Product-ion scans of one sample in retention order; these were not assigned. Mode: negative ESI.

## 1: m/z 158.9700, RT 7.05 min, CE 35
{"mz": 59.0135, "i": 999};
{"mz": 60.0168, "i": 32};
{"mz": 61.0178, "i": 56}

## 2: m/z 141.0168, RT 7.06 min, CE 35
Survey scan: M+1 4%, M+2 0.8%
{"mz": 59.0135, "i": 999}

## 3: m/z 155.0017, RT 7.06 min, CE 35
{"mz": 59.0135, "i": 999};
{"mz": 76.9695, "i": 27}

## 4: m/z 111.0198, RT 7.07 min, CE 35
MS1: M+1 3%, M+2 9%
{"mz": 52.2037, "i": 446};
{"mz": 58.1604, "i": 481};
{"mz": 59.1004, "i": 422};
{"mz": 62.9591, "i": 481};
{"mz": 72.6292, "i": 418};
{"mz": 74.5515, "i": 415};
{"mz": 79.3942, "i": 408};
{"mz": 83.1324, "i": 419};
{"mz": 104.7767, "i": 470};
{"mz": 111.0196, "i": 999}

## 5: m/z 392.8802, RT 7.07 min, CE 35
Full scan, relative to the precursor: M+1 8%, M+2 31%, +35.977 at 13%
{"mz": 59.0135, "i": 999};
{"mz": 88.9074, "i": 22};
{"mz": 96.9693, "i": 32};
{"mz": 141.0164, "i": 43};
{"mz": 156.9903, "i": 345};
{"mz": 157.9940, "i": 26};
{"mz": 163.7982, "i": 26};
{"mz": 185.1411, "i": 27}

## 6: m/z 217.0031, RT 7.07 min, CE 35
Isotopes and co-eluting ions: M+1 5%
{"mz": 59.0135, "i": 999};
{"mz": 75.8823, "i": 119};
{"mz": 174.9920, "i": 190};
{"mz": 175.8298, "i": 116}

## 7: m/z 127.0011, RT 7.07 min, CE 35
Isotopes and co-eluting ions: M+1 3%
{"mz": 59.0135, "i": 999};
{"mz": 64.9948, "i": 123};
{"mz": 67.8409, "i": 124};
{"mz": 69.3688, "i": 117};
{"mz": 80.7638, "i": 136};
{"mz": 90.1614, "i": 126};
{"mz": 99.8579, "i": 124}

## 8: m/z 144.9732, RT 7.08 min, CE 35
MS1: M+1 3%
{"mz": 59.0135, "i": 999};
{"mz": 60.0167, "i": 41};
{"mz": 61.0177, "i": 31};
{"mz": 120.8343, "i": 21}

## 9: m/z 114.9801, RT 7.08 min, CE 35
{"mz": 59.0134, "i": 999};
{"mz": 91.1140, "i": 670};
{"mz": 104.0058, "i": 676}

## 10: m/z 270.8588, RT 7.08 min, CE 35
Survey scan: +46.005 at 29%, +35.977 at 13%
{"mz": 112.1028, "i": 999};
{"mz": 136.8710, "i": 924};
{"mz": 204.8327, "i": 908};
{"mz": 241.2735, "i": 948}

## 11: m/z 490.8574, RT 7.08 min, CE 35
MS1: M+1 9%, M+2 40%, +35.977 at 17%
{"mz": 59.0135, "i": 999};
{"mz": 69.0194, "i": 30};
{"mz": 118.0289, "i": 36};
{"mz": 141.0161, "i": 39};
{"mz": 156.9904, "i": 740};
{"mz": 246.2740, "i": 37};
{"mz": 292.9240, "i": 40};
{"mz": 294.9024, "i": 479};
{"mz": 317.3479, "i": 37};
{"mz": 410.6908, "i": 33}

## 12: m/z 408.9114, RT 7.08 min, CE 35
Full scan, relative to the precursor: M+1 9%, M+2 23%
{"mz": 59.0135, "i": 999};
{"mz": 128.9117, "i": 23};
{"mz": 156.9904, "i": 739};
{"mz": 240.0439, "i": 24};
{"mz": 240.0759, "i": 24}

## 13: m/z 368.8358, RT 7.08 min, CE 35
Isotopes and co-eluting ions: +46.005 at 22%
{"mz": 80.9925, "i": 672};
{"mz": 132.9459, "i": 921};
{"mz": 135.9283, "i": 738};
{"mz": 149.9729, "i": 568};
{"mz": 150.0030, "i": 999};
{"mz": 216.9514, "i": 775};
{"mz": 239.8746, "i": 793};
{"mz": 244.0804, "i": 719};
{"mz": 340.9824, "i": 639};
{"mz": 354.0872, "i": 866}

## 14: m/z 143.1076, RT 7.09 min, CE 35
{"mz": 59.0135, "i": 999};
{"mz": 143.1073, "i": 25}

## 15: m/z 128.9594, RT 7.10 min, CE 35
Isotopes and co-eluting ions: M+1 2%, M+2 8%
{"mz": 54.4480, "i": 883};
{"mz": 58.4466, "i": 899};
{"mz": 68.0982, "i": 864};
{"mz": 71.0547, "i": 873};
{"mz": 78.8147, "i": 955};
{"mz": 83.3046, "i": 999};
{"mz": 85.9161, "i": 899};
{"mz": 93.2146, "i": 836};
{"mz": 110.6128, "i": 870}

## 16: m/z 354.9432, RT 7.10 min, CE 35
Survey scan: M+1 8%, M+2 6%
{"mz": 59.0135, "i": 999};
{"mz": 60.9928, "i": 21};
{"mz": 114.9799, "i": 60};
{"mz": 156.9904, "i": 304};
{"mz": 158.9885, "i": 62}

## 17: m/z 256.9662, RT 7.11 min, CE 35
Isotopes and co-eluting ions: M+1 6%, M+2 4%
{"mz": 59.0135, "i": 999};
{"mz": 61.0178, "i": 26};
{"mz": 156.9903, "i": 31};
{"mz": 158.9885, "i": 24}

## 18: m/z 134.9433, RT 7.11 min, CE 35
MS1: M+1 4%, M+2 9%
{"mz": 59.0135, "i": 999};
{"mz": 78.1014, "i": 125};
{"mz": 87.0862, "i": 135};
{"mz": 107.0354, "i": 153}

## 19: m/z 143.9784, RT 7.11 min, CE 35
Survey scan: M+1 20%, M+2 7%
{"mz": 59.0135, "i": 999};
{"mz": 60.0169, "i": 213}

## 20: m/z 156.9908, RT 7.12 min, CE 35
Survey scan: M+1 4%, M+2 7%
{"mz": 59.0135, "i": 999}

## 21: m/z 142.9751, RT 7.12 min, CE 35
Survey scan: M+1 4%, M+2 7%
{"mz": 59.0135, "i": 999}

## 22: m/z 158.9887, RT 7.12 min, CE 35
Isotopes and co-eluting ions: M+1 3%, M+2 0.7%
{"mz": 59.0135, "i": 999};
{"mz": 60.0168, "i": 29};
{"mz": 61.0177, "i": 54}

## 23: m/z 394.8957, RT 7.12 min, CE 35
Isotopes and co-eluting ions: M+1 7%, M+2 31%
{"mz": 50.0244, "i": 24};
{"mz": 51.9381, "i": 21};
{"mz": 59.0135, "i": 999};
{"mz": 89.1077, "i": 25};
{"mz": 98.0362, "i": 24};
{"mz": 142.9748, "i": 233};
{"mz": 156.9904, "i": 417};
{"mz": 158.9885, "i": 38};
{"mz": 215.1812, "i": 28};
{"mz": 252.8918, "i": 43};
{"mz": 265.7072, "i": 25};
{"mz": 365.2105, "i": 25};
{"mz": 380.9503, "i": 27}

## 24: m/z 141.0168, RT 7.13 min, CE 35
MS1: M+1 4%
{"mz": 59.0135, "i": 999}

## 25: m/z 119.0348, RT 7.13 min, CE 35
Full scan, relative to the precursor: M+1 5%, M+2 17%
{"mz": 59.0135, "i": 999}

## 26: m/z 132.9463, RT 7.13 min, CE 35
{"mz": 50.2668, "i": 58};
{"mz": 54.3834, "i": 59};
{"mz": 59.0135, "i": 999};
{"mz": 60.6388, "i": 59};
{"mz": 65.9631, "i": 57};
{"mz": 69.5066, "i": 62};
{"mz": 82.1330, "i": 61};
{"mz": 87.8553, "i": 69};
{"mz": 91.0822, "i": 59};
{"mz": 124.6165, "i": 59};
{"mz": 129.7380, "i": 73}

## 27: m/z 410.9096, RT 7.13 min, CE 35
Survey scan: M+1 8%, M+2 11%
{"mz": 59.0135, "i": 999};
{"mz": 70.9861, "i": 43};
{"mz": 132.8349, "i": 37};
{"mz": 135.1146, "i": 38};
{"mz": 156.9903, "i": 521};
{"mz": 157.9938, "i": 58};
{"mz": 158.9885, "i": 154};
{"mz": 272.0311, "i": 37};
{"mz": 384.1446, "i": 38}

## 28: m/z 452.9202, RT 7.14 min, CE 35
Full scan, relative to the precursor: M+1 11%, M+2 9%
{"mz": 59.0135, "i": 917};
{"mz": 114.9799, "i": 35};
{"mz": 156.9904, "i": 999};
{"mz": 157.9937, "i": 31};
{"mz": 158.9885, "i": 104}

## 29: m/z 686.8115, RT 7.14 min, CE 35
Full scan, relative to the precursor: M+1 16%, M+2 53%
{"mz": 59.0135, "i": 614};
{"mz": 156.9904, "i": 746};
{"mz": 198.2054, "i": 22};
{"mz": 294.9026, "i": 344};
{"mz": 347.9553, "i": 20};
{"mz": 392.8795, "i": 999};
{"mz": 393.8808, "i": 21};
{"mz": 432.4816, "i": 26};
{"mz": 490.8568, "i": 75};
{"mz": 638.2258, "i": 21}

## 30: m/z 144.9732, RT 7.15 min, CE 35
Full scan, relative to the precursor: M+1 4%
{"mz": 59.0135, "i": 999};
{"mz": 60.0167, "i": 37};
{"mz": 61.0176, "i": 56}

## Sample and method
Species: Vibrio cholerae
Instrument: Thermo Fusion Orbitrap
Strain: N16961 background
Material: bacterial cells
Method: hilic neg
Dataset: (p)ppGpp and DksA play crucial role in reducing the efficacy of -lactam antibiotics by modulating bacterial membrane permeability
